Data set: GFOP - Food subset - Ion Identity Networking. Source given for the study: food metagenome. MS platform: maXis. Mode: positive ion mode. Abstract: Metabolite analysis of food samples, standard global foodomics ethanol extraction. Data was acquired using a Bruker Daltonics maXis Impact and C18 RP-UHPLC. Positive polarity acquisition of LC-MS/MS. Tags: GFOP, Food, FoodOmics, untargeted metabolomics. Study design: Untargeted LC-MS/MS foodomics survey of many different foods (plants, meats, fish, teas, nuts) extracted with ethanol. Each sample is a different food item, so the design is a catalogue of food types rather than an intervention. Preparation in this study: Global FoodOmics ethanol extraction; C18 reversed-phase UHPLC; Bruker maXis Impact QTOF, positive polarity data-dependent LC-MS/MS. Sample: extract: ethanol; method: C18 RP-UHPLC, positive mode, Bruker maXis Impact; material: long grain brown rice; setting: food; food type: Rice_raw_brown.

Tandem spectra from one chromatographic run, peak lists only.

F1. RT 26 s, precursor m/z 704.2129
mz 366.109 abund 12.0
mz 365.105 abund 100.0
mz 365.051 abund 6.8
mz 363.097 abund 4.1
mz 362.097 abund 25.2
mz 281.072 abund 26.0
mz 272.064 abund 13.6
mz 203.054 abund 8.6
mz 200.044 abund 6.3
mz 185.043 abund 5.3
mz 163.063 abund 5.7
mz 145.050 abund 7.2
mz 127.037 abund 5.3

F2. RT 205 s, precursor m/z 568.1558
mz 439.091 abund 4.6
mz 425.073 abund 4.3
mz 410.116 abund 11.3
mz 409.110 abund 99.0
mz 406.102 abund 8.3
mz 365.059 abund 5.0
mz 208.067 abund 10.6
mz 207.066 abund 100.0
mz 203.050 abund 11.5
mz 175.040 abund 12.5

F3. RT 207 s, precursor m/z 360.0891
mz 333.047 abund 19.8
mz 249.075 abund 12.6
mz 237.027 abund 25.1
mz 219.017 abund 20.9
mz 213.007 abund 8.0
mz 201.006 abund 9.5
mz 189.008 abund 13.7
mz 178.059 abund 19.3
mz 177.054 abund 100.0
mz 150.971 abund 7.9
mz 146.033 abund 11.0
mz 145.027 abund 70.1
mz 117.036 abund 8.4
mz 116.985 abund 8.3

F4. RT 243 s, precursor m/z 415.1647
mz 301.073 abund 4.5
mz 281.090 abund 8.3
mz 264.083 abund 6.0
mz 263.081 abund 100.0
mz 247.077 abund 4.2
mz 246.072 abund 8.5
mz 245.070 abund 73.6
mz 227.060 abund 27.0
mz 209.047 abund 5.6
mz 189.042 abund 4.8

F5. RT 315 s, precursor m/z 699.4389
mz 699.433 abund 12.4
mz 388.210 abund 14.3
mz 387.206 abund 60.5
mz 371.200 abund 5.8
mz 370.203 abund 19.0
mz 369.196 abund 100.0
mz 367.173 abund 5.8
mz 353.229 abund 5.6
mz 247.086 abund 5.3

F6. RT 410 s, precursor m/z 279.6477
mz 228.978 abund 20.4
mz 216.979 abund 25.2
mz 198.969 abund 22.0
mz 190.963 abund 17.1
mz 184.074 abund 100.0
mz 180.958 abund 13.8
mz 172.954 abund 17.9
mz 154.943 abund 16.1
mz 149.012 abund 17.2
mz 136.931 abund 19.9
mz 131.001 abund 18.1
mz 125.000 abund 21.0
mz 112.991 abund 18.9
mz 104.107 abund 32.2

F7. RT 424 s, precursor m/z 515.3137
mz 515.311 abund 8.1
mz 485.778 abund 4.3
mz 479.329 abund 4.5
mz 478.330 abund 11.8
mz 478.263 abund 4.1
mz 460.257 abund 10.0
mz 459.249 abund 100.0
mz 314.278 abund 5.6
mz 313.274 abund 24.7
mz 240.102 abund 4.0
mz 184.076 abund 12.2
mz 146.981 abund 19.7
mz 104.107 abund 47.8
mz 86.097 abund 4.3

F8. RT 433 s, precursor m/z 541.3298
mz 541.329 abund 16.9
mz 539.320 abund 61.9
mz 511.796 abund 5.7
mz 504.345 abund 14.7
mz 486.268 abund 18.8
mz 485.264 abund 100.0
mz 475.212 abund 6.7
mz 340.298 abund 4.4
mz 339.290 abund 26.1
mz 339.220 abund 4.5
mz 212.052 abund 4.5
mz 184.074 abund 14.3
mz 146.982 abund 18.2
mz 104.107 abund 50.6

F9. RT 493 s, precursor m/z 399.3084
mz 399.309 abund 100.0
mz 339.219 abund 4.6
mz 324.328 abund 5.8
mz 311.295 abund 8.3
mz 231.079 abund 4.8
mz 175.014 abund 10.7

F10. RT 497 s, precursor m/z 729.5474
mz 605.535 abund 10.5
mz 604.539 abund 46.5
mz 603.532 abund 100.0
mz 339.289 abund 13.3
mz 266.254 abund 5.4
mz 265.252 abund 10.8
mz 183.043 abund 10.7
mz 155.011 abund 6.0
mz 121.102 abund 6.5
mz 107.086 abund 4.5

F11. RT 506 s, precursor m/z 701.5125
mz 605.547 abund 9.4
mz 604.539 abund 45.4
mz 603.532 abund 100.0
mz 602.527 abund 11.4
mz 601.520 abund 21.0
mz 578.531 abund 19.8
mz 577.523 abund 58.3
mz 339.292 abund 19.7
mz 265.253 abund 21.4
mz 247.236 abund 6.1
mz 184.073 abund 36.6
mz 155.011 abund 7.2
mz 135.116 abund 17.2
mz 123.115 abund 6.6

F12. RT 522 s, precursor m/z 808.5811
mz 808.581 abund 100.0
mz 806.570 abund 5.8
mz 767.502 abund 4.4
mz 750.518 abund 29.2
mz 749.507 abund 58.3
mz 626.519 abund 28.6
mz 625.518 abund 52.6
mz 604.543 abund 13.0
mz 603.537 abund 28.9
mz 504.346 abund 7.0
mz 207.997 abund 5.1
mz 184.074 abund 65.2
mz 164.991 abund 5.0
mz 146.982 abund 86.6

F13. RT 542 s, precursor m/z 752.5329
mz 752.528 abund 36.7
mz 626.521 abund 17.5
mz 625.519 abund 77.7
mz 608.560 abund 8.7
mz 604.535 abund 12.3
mz 603.535 abund 30.4
mz 579.526 abund 9.2
mz 578.521 abund 25.3
mz 577.519 abund 52.4
mz 469.270 abund 14.5
mz 265.252 abund 8.4
mz 184.071 abund 15.1
mz 167.007 abund 9.7
mz 148.997 abund 100.0

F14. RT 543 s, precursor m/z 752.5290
mz 752.525 abund 49.8
mz 627.518 abund 7.8
mz 626.517 abund 31.0
mz 625.517 abund 64.4
mz 604.537 abund 13.8
mz 603.536 abund 39.6
mz 578.519 abund 15.4
mz 577.522 abund 25.3
mz 470.277 abund 6.9
mz 469.270 abund 21.6
mz 265.253 abund 7.9
mz 184.072 abund 10.8
mz 167.008 abund 8.8
mz 148.998 abund 100.0

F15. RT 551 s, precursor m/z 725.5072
mz 725.506 abund 9.1
mz 723.492 abund 8.7
mz 625.516 abund 6.9
mz 604.538 abund 23.1
mz 603.534 abund 100.0
mz 599.497 abund 7.3
mz 339.292 abund 7.5
mz 265.255 abund 12.3
mz 183.044 abund 7.2
mz 148.997 abund 10.8

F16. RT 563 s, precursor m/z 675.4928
mz 672.480 abund 10.0
mz 579.525 abund 12.8
mz 578.520 abund 43.5
mz 577.518 abund 100.0
mz 576.503 abund 9.6
mz 575.502 abund 20.5
mz 339.294 abund 5.9
mz 313.269 abund 10.5
mz 265.253 abund 9.8
mz 239.240 abund 15.4
mz 184.071 abund 12.9
mz 155.010 abund 8.1
mz 109.103 abund 5.5
mz 95.087 abund 4.9

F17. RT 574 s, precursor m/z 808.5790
mz 808.581 abund 46.4
mz 750.507 abund 7.9
mz 749.511 abund 22.0
mz 626.519 abund 7.1
mz 625.515 abund 18.5
mz 604.535 abund 6.1
mz 603.534 abund 11.1
mz 184.074 abund 100.0
mz 146.982 abund 35.4

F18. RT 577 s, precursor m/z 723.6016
mz 723.600 abund 100.0
mz 720.476 abund 1.4
mz 626.522 abund 2.1
mz 625.516 abund 5.5
mz 604.537 abund 2.6
mz 603.534 abund 7.0
mz 601.519 abund 1.4
mz 599.501 abund 4.6
mz 578.518 abund 1.7
mz 577.520 abund 5.3
mz 339.286 abund 1.3
mz 265.252 abund 1.6
mz 184.075 abund 4.6
mz 148.998 abund 8.7

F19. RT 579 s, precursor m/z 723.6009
mz 723.603 abund 82.2
mz 626.510 abund 9.8
mz 625.514 abund 20.6
mz 604.531 abund 8.9
mz 603.532 abund 45.1
mz 600.500 abund 13.8
mz 599.503 abund 26.7
mz 578.521 abund 11.3
mz 577.521 abund 24.1
mz 339.290 abund 8.9
mz 265.255 abund 8.5
mz 184.074 abund 100.0
mz 148.997 abund 44.8
mz 120.966 abund 9.0

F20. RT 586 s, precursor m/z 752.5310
mz 752.527 abund 35.8
mz 627.522 abund 6.0
mz 626.519 abund 25.8
mz 625.518 abund 61.7
mz 604.538 abund 16.9
mz 603.535 abund 39.5
mz 578.520 abund 5.2
mz 577.519 abund 11.4
mz 469.268 abund 10.9
mz 265.252 abund 5.3
mz 184.074 abund 10.3
mz 167.010 abund 6.6
mz 148.998 abund 100.0

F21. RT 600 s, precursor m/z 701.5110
mz 699.453 abund 14.0
mz 698.954 abund 27.3
mz 698.450 abund 32.5
mz 605.544 abund 9.6
mz 604.536 abund 41.9
mz 603.535 abund 100.0
mz 601.518 abund 9.7
mz 578.523 abund 13.6
mz 577.519 abund 33.7
mz 339.289 abund 15.6
mz 265.254 abund 16.6
mz 184.073 abund 37.0
mz 155.011 abund 6.9
mz 109.100 abund 6.4

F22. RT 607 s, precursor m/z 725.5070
mz 725.508 abund 14.4
mz 723.496 abund 8.8
mz 626.522 abund 6.7
mz 625.517 abund 16.5
mz 604.538 abund 25.9
mz 603.535 abund 100.0
mz 599.504 abund 9.8
mz 577.522 abund 7.7
mz 339.290 abund 8.3
mz 265.253 abund 11.8
mz 247.244 abund 5.6
mz 183.041 abund 5.5
mz 148.997 abund 18.5
mz 120.966 abund 5.6

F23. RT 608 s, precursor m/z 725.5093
mz 725.509 abund 18.3
mz 723.497 abund 11.4
mz 626.518 abund 6.0
mz 625.514 abund 14.8
mz 604.538 abund 24.5
mz 603.535 abund 100.0
mz 599.501 abund 7.7
mz 577.517 abund 5.9
mz 339.289 abund 8.2
mz 265.254 abund 11.0
mz 183.042 abund 5.5
mz 148.997 abund 14.0
mz 121.101 abund 5.0
mz 120.967 abund 4.1

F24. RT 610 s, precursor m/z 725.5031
mz 725.504 abund 12.5
mz 723.495 abund 9.4
mz 626.523 abund 5.9
mz 625.519 abund 14.7
mz 604.538 abund 28.6
mz 603.534 abund 100.0
mz 599.503 abund 7.3
mz 577.519 abund 5.2
mz 339.289 abund 9.0
mz 265.254 abund 14.2
mz 247.241 abund 5.4
mz 184.073 abund 11.8
mz 183.041 abund 5.4
mz 148.998 abund 13.8

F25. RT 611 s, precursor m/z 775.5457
mz 773.503 abund 22.4
mz 633.579 abund 12.7
mz 632.571 abund 44.1
mz 631.567 abund 100.0
mz 604.536 abund 8.8
mz 603.533 abund 22.3
mz 563.377 abund 9.4
mz 447.289 abund 10.4
mz 389.250 abund 9.1
mz 335.258 abund 25.3
mz 306.280 abund 8.3
mz 184.073 abund 36.9
mz 175.132 abund 9.3
mz 121.103 abund 8.4

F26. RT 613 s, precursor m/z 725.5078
mz 725.510 abund 17.1
mz 723.494 abund 10.2
mz 626.518 abund 5.5
mz 625.518 abund 15.5
mz 604.539 abund 28.1
mz 603.534 abund 100.0
mz 599.499 abund 7.6
mz 577.520 abund 6.3
mz 339.289 abund 8.2
mz 265.252 abund 12.5
mz 184.074 abund 63.4
mz 183.041 abund 5.1
mz 148.998 abund 11.8
mz 120.966 abund 6.1

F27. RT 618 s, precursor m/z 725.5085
mz 725.503 abund 12.4
mz 723.491 abund 8.9
mz 626.521 abund 6.4
mz 625.516 abund 15.1
mz 604.540 abund 26.0
mz 603.536 abund 100.0
mz 599.501 abund 9.0
mz 577.520 abund 6.0
mz 339.291 abund 10.7
mz 265.251 abund 9.1
mz 247.241 abund 4.9
mz 184.073 abund 36.6
mz 183.042 abund 6.2
mz 148.997 abund 13.5

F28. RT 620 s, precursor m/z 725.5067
mz 725.507 abund 15.8
mz 723.492 abund 11.6
mz 626.523 abund 6.8
mz 625.517 abund 14.3
mz 604.539 abund 27.3
mz 603.535 abund 100.0
mz 599.503 abund 9.9
mz 577.518 abund 5.7
mz 339.289 abund 8.5
mz 265.253 abund 11.9
mz 247.242 abund 4.7
mz 184.074 abund 32.3
mz 183.044 abund 6.8
mz 148.997 abund 15.8

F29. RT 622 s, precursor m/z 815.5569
mz 815.560 abund 100.0
mz 813.614 abund 3.7
mz 813.509 abund 7.6
mz 812.616 abund 3.0
mz 676.630 abund 3.2
mz 675.631 abund 6.2
mz 634.575 abund 2.1
mz 632.569 abund 5.0
mz 631.565 abund 13.7
mz 604.550 abund 2.0
mz 603.534 abund 5.7
mz 447.292 abund 2.9
mz 184.073 abund 35.4
mz 175.132 abund 1.9

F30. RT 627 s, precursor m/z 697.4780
mz 697.488 abund 5.7
mz 604.537 abund 19.4
mz 603.536 abund 100.0
mz 601.516 abund 12.2
mz 600.509 abund 5.5
mz 599.502 abund 16.2
mz 578.522 abund 4.6
mz 577.522 abund 15.8
mz 339.290 abund 13.4
mz 265.252 abund 16.5
mz 247.243 abund 4.5
mz 155.008 abund 5.1
mz 135.117 abund 4.2
mz 95.086 abund 4.6

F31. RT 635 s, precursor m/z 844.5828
mz 844.580 abund 100.0
mz 842.668 abund 7.6
mz 841.656 abund 3.3
mz 603.537 abund 3.3
mz 447.295 abund 4.3
mz 185.078 abund 5.6
mz 184.074 abund 68.3

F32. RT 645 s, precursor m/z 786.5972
mz 786.600 abund 11.3
mz 627.576 abund 4.5
mz 626.574 abund 12.4
mz 609.563 abund 6.8
mz 608.560 abund 16.9
mz 604.538 abund 7.1
mz 603.535 abund 19.9
mz 280.263 abund 5.9
mz 262.253 abund 5.1
mz 185.076 abund 6.9
mz 184.074 abund 100.0

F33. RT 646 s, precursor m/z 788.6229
mz 786.604 abund 12.5
mz 627.576 abund 9.8
mz 626.574 abund 20.5
mz 609.565 abund 17.1
mz 608.561 abund 35.6
mz 604.538 abund 10.5
mz 603.535 abund 20.0
mz 590.548 abund 6.7
mz 298.277 abund 5.6
mz 280.265 abund 11.5
mz 262.254 abund 7.8
mz 185.078 abund 6.9
mz 184.074 abund 100.0

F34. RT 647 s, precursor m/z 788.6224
mz 786.602 abund 11.9
mz 785.512 abund 4.6
mz 627.576 abund 4.3
mz 626.573 abund 11.8
mz 609.564 abund 8.5
mz 608.563 abund 21.4
mz 604.542 abund 6.7
mz 603.534 abund 19.8
mz 280.264 abund 7.1
mz 262.253 abund 4.0
mz 185.076 abund 7.0
mz 184.074 abund 100.0

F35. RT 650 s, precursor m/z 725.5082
mz 725.508 abund 18.8
mz 723.495 abund 6.6
mz 625.519 abund 12.1
mz 604.537 abund 25.6
mz 603.533 abund 100.0
mz 599.499 abund 12.0
mz 577.518 abund 7.9
mz 339.289 abund 10.1
mz 265.253 abund 12.2
mz 247.244 abund 5.6
mz 183.039 abund 4.6
mz 148.997 abund 23.8
mz 109.101 abund 5.6

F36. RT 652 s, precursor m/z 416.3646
mz 416.365 abund 38.2
mz 191.105 abund 23.2
mz 177.091 abund 8.7
mz 152.081 abund 15.8
mz 151.075 abund 100.0
mz 150.067 abund 28.0
mz 122.073 abund 4.3

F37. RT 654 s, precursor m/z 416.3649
mz 416.364 abund 27.1
mz 191.107 abund 18.4
mz 177.090 abund 7.6
mz 152.080 abund 14.6
mz 151.075 abund 100.0
mz 150.067 abund 19.7

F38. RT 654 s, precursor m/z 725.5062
mz 725.510 abund 21.0
mz 723.490 abund 7.6
mz 626.524 abund 5.8
mz 625.515 abund 14.1
mz 604.538 abund 26.4
mz 603.534 abund 100.0
mz 600.504 abund 5.1
mz 599.503 abund 9.8
mz 577.520 abund 5.9
mz 339.287 abund 8.2
mz 265.253 abund 10.9
mz 247.243 abund 4.9
mz 148.998 abund 21.3
mz 135.116 abund 4.5

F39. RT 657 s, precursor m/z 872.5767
mz 872.574 abund 100.0
mz 870.603 abund 1.7
mz 870.096 abund 1.6
mz 823.541 abund 1.7
mz 707.452 abund 2.3
mz 649.409 abund 3.0
mz 591.373 abund 2.9
mz 533.330 abund 2.4
mz 475.285 abund 4.9
mz 417.247 abund 1.8
mz 359.212 abund 2.0
mz 200.122 abund 2.3
mz 99.081 abund 2.4
mz 87.045 abund 1.6

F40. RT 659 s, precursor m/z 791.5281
mz 791.527 abund 100.0
mz 616.501 abund 1.2
mz 615.495 abund 4.5
mz 605.545 abund 4.2
mz 604.539 abund 14.1
mz 603.535 abund 25.5
mz 536.286 abund 2.1
mz 535.293 abund 8.0
mz 511.290 abund 6.5
mz 339.291 abund 2.9
mz 265.254 abund 2.8
mz 185.076 abund 2.6
mz 184.073 abund 10.8
mz 183.042 abund 1.5

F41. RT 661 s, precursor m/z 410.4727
mz 410.473 abund 100.0
mz 408.421 abund 70.8
mz 156.138 abund 17.4

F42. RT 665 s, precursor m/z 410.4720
mz 410.473 abund 100.0
mz 408.420 abund 17.6
mz 242.283 abund 1.7
mz 214.250 abund 1.0
mz 186.223 abund 0.8
mz 158.153 abund 1.1
mz 156.139 abund 5.9
mz 149.135 abund 1.0
mz 128.144 abund 0.8

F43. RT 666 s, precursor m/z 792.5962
mz 792.596 abund 100.0
mz 605.548 abund 5.3
mz 604.542 abund 12.3
mz 603.535 abund 17.6
mz 341.305 abund 1.8
mz 335.256 abund 1.6
mz 265.251 abund 2.9
mz 185.077 abund 1.6
mz 184.073 abund 6.1
mz 183.044 abund 2.3

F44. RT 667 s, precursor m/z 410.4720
mz 410.472 abund 100.0
mz 408.421 abund 43.6
mz 334.344 abund 3.8
mz 275.274 abund 2.1
mz 242.249 abund 2.3
mz 156.138 abund 6.7

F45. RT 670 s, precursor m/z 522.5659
mz 522.562 abund 100.0
mz 520.581 abund 20.4
mz 520.505 abund 5.4
mz 520.437 abund 9.7
mz 298.311 abund 5.2
mz 270.314 abund 4.9

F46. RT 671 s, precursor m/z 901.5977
mz 901.596 abund 100.0
mz 899.615 abund 2.0
mz 899.132 abund 2.8
mz 881.576 abund 2.3
mz 824.534 abund 2.3
mz 765.508 abund 2.5
mz 708.458 abund 2.0
mz 707.439 abund 3.3
mz 649.409 abund 3.2
mz 533.329 abund 3.3
mz 475.290 abund 2.3
mz 417.242 abund 4.3
mz 200.125 abund 3.8
mz 87.043 abund 2.4

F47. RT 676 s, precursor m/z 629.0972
mz 629.091 abund 100.0
mz 586.439 abund 4.2
mz 474.318 abund 6.4

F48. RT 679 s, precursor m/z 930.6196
mz 930.618 abund 100.0
mz 928.648 abund 2.5
mz 881.590 abund 1.6
mz 823.539 abund 1.6
mz 707.448 abund 2.3
mz 650.418 abund 1.7
mz 649.420 abund 2.2
mz 601.524 abund 1.9
mz 591.372 abund 1.7
mz 533.328 abund 2.6
mz 475.289 abund 2.8
mz 417.246 abund 3.2
mz 206.141 abund 1.9
mz 87.046 abund 2.1

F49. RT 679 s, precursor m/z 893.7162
mz 893.720 abund 100.0
mz 854.717 abund 1.5
mz 853.727 abund 1.2
mz 624.512 abund 1.6
mz 623.497 abund 2.1
mz 614.484 abund 1.2
mz 613.485 abund 4.3
mz 612.471 abund 2.5
mz 611.469 abund 6.1
mz 602.529 abund 1.4
mz 601.535 abund 2.4
mz 573.488 abund 1.8
mz 571.464 abund 1.7
mz 293.212 abund 2.3

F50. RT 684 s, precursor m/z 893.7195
mz 893.719 abund 100.0
mz 854.726 abund 1.2
mz 853.717 abund 1.1
mz 623.498 abund 3.0
mz 614.486 abund 2.9
mz 613.480 abund 4.1
mz 612.471 abund 1.3
mz 611.459 abund 5.2
mz 602.532 abund 1.1
mz 601.519 abund 3.0
mz 573.487 abund 1.1
mz 571.474 abund 2.2
mz 293.210 abund 2.4
mz 95.087 abund 1.1

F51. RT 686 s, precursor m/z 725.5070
mz 725.512 abund 36.3
mz 723.497 abund 14.4
mz 626.525 abund 11.3
mz 625.516 abund 25.2
mz 604.540 abund 21.3
mz 603.534 abund 100.0
mz 600.506 abund 13.4
mz 599.503 abund 27.5
mz 577.516 abund 22.1
mz 339.287 abund 11.4
mz 265.254 abund 19.5
mz 183.044 abund 10.9
mz 148.997 abund 60.3
mz 120.967 abund 11.7

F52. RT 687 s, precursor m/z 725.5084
mz 725.508 abund 52.8
mz 723.497 abund 17.9
mz 626.521 abund 18.0
mz 625.517 abund 28.3
mz 604.539 abund 26.0
mz 603.535 abund 100.0
mz 600.502 abund 10.7
mz 599.502 abund 30.5
mz 577.517 abund 20.2
mz 469.267 abund 8.4
mz 339.289 abund 17.7
mz 265.252 abund 14.0
mz 148.997 abund 54.5
mz 120.964 abund 9.2

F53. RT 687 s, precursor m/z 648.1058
mz 648.102 abund 100.0
mz 646.507 abund 2.1
mz 645.501 abund 2.4
mz 621.419 abund 2.4
mz 447.295 abund 3.7
mz 409.267 abund 2.6

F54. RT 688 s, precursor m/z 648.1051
mz 648.105 abund 100.0
mz 632.427 abund 1.8
mz 563.386 abund 2.3
mz 467.310 abund 2.1
mz 409.266 abund 3.5
mz 389.250 abund 2.6
mz 371.240 abund 1.9
mz 117.094 abund 1.8

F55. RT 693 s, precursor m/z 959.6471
mz 959.637 abund 100.0
mz 957.656 abund 3.7
mz 957.163 abund 3.1
mz 649.407 abund 4.3
mz 605.545 abund 3.0
mz 591.375 abund 4.9
mz 533.333 abund 4.2
mz 200.122 abund 5.2
mz 157.121 abund 4.5

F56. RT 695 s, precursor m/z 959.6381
mz 959.637 abund 100.0
mz 649.414 abund 5.1

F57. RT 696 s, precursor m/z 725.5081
mz 725.508 abund 42.1
mz 723.492 abund 12.9
mz 625.518 abund 13.4
mz 604.538 abund 23.2
mz 603.536 abund 100.0
mz 601.510 abund 9.6
mz 600.499 abund 16.6
mz 599.500 abund 34.2
mz 577.524 abund 26.1
mz 469.268 abund 8.1
mz 339.291 abund 12.2
mz 265.251 abund 10.2
mz 183.044 abund 14.1
mz 148.998 abund 60.7

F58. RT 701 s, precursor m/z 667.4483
mz 667.445 abund 100.0
mz 651.770 abund 2.4
mz 510.562 abund 2.7
mz 467.805 abund 3.0
mz 438.792 abund 3.6

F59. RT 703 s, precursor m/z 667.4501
mz 667.448 abund 100.0
mz 665.528 abund 1.4
mz 652.112 abund 3.3
mz 651.762 abund 3.8
mz 651.433 abund 2.9
mz 510.559 abund 1.7
mz 467.311 abund 1.7
mz 438.294 abund 1.4
mz 417.254 abund 1.7
mz 380.255 abund 1.5
mz 117.089 abund 1.4
mz 87.042 abund 1.6

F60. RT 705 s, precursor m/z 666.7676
mz 666.772 abund 100.0
mz 664.515 abund 5.5
mz 663.484 abund 4.3
mz 651.763 abund 4.9
mz 583.903 abund 4.2
mz 505.340 abund 6.8
mz 447.292 abund 4.9

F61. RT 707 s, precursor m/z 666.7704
mz 666.765 abund 100.0
mz 664.476 abund 14.2
mz 663.464 abund 14.2
mz 652.103 abund 12.4
mz 651.766 abund 13.0
mz 608.396 abund 20.9
mz 607.390 abund 22.2
mz 553.343 abund 12.4
mz 552.325 abund 22.6
mz 551.323 abund 43.2
mz 496.267 abund 29.6
mz 495.270 abund 60.2
mz 467.304 abund 14.6
mz 439.204 abund 23.9

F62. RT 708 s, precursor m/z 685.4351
mz 685.436 abund 100.0
mz 683.517 abund 0.5

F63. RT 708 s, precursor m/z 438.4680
mz 438.468 abund 100.0
mz 436.447 abund 5.1
mz 242.248 abund 3.1
mz 214.215 abund 3.8
mz 186.184 abund 11.7

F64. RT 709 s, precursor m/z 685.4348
mz 685.435 abund 100.0

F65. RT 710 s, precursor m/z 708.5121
mz 665.459 abund 9.8
mz 664.458 abund 45.8
mz 663.454 abund 90.3
mz 609.396 abund 10.9
mz 608.394 abund 44.0
mz 607.391 abund 98.4
mz 553.331 abund 5.0
mz 552.331 abund 32.8
mz 551.328 abund 100.0
mz 496.268 abund 21.7
mz 495.266 abund 61.2
mz 439.205 abund 12.0

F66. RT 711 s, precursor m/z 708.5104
mz 665.458 abund 6.5
mz 664.457 abund 40.8
mz 663.453 abund 79.0
mz 609.398 abund 10.0
mz 608.394 abund 34.6
mz 607.391 abund 100.0
mz 553.333 abund 5.5
mz 552.329 abund 33.5
mz 551.328 abund 82.2
mz 496.269 abund 19.6
mz 495.266 abund 61.4
mz 439.201 abund 8.8

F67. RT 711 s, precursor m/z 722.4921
mz 686.440 abund 25.4
mz 685.436 abund 100.0
mz 664.457 abund 11.0
mz 663.453 abund 22.9
mz 608.394 abund 12.8
mz 607.391 abund 31.9
mz 552.333 abund 11.0
mz 551.329 abund 31.3
mz 496.270 abund 6.9
mz 495.267 abund 24.1

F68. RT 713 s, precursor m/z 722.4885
mz 686.442 abund 23.2
mz 685.435 abund 100.0
mz 664.463 abund 5.8
mz 663.458 abund 6.7
mz 625.514 abund 6.8
mz 607.392 abund 12.1
mz 603.534 abund 8.4
mz 551.330 abund 13.0
mz 495.268 abund 8.1
mz 148.997 abund 10.7

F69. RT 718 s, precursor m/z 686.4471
mz 686.447 abund 100.0
mz 683.428 abund 2.8
mz 671.118 abund 4.4
mz 670.783 abund 3.6
mz 616.500 abund 2.3
mz 615.501 abund 3.4
mz 563.379 abund 2.1
mz 452.784 abund 3.0
mz 409.263 abund 2.9

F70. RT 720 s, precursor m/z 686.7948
mz 686.799 abund 100.0
mz 671.453 abund 3.8
mz 671.114 abund 4.7
mz 655.778 abund 2.1
mz 617.494 abund 2.9
mz 616.497 abund 7.0
mz 615.502 abund 14.0

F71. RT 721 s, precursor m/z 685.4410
mz 685.439 abund 43.8
mz 683.435 abund 4.5
mz 617.503 abund 13.3
mz 616.501 abund 30.9
mz 615.496 abund 100.0
mz 447.284 abund 5.4

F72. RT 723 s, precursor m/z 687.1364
mz 687.135 abund 100.0
mz 685.440 abund 17.5
mz 679.472 abund 2.3
mz 617.513 abund 2.8
mz 616.499 abund 9.3
mz 615.500 abund 10.0
mz 467.306 abund 3.0

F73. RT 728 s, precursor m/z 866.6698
mz 866.666 abund 100.0

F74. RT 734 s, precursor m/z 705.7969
mz 705.798 abund 100.0
mz 690.476 abund 4.8
mz 642.508 abund 4.8
mz 641.505 abund 8.1
mz 577.514 abund 7.9
mz 525.350 abund 4.1
mz 481.304 abund 4.2
mz 417.249 abund 4.1

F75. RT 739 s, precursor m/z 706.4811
mz 706.480 abund 100.0
mz 577.519 abund 5.2

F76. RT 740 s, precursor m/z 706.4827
mz 706.481 abund 100.0
mz 577.528 abund 4.2
mz 409.276 abund 3.0

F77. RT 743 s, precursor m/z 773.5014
mz 773.503 abund 100.0
mz 771.496 abund 6.0
mz 603.541 abund 4.7
mz 491.248 abund 9.9
mz 469.264 abund 10.6
mz 327.229 abund 8.5
mz 184.073 abund 11.0

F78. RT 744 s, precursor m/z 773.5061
mz 773.510 abund 100.0
mz 771.494 abund 4.9
mz 603.535 abund 3.9
mz 491.253 abund 9.3
mz 469.274 abund 6.0
mz 327.227 abund 12.3
mz 195.001 abund 3.8
mz 184.073 abund 25.1

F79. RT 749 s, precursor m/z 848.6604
mz 848.659 abund 100.0
mz 845.591 abund 3.9
mz 845.069 abund 3.5
mz 844.560 abund 3.5
mz 844.523 abund 2.7

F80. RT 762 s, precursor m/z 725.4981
mz 725.498 abund 100.0
mz 723.488 abund 11.6
mz 686.425 abund 7.3
mz 626.506 abund 4.9
mz 625.512 abund 19.9
mz 604.568 abund 4.9
mz 604.529 abund 6.3
mz 603.539 abund 13.0
mz 599.500 abund 11.3
mz 469.270 abund 6.6
mz 409.267 abund 6.2
mz 148.997 abund 18.8

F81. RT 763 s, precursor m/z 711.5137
mz 645.523 abund 9.7
mz 644.530 abund 49.4
mz 643.526 abund 100.0

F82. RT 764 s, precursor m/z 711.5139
mz 646.543 abund 4.6
mz 645.524 abund 9.0
mz 644.529 abund 53.9
mz 643.525 abund 100.0

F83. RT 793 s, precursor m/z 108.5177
mz 106.016 abund 83.1
mz 101.949 abund 34.5
mz 97.009 abund 80.5
mz 57.937 abund 100.0
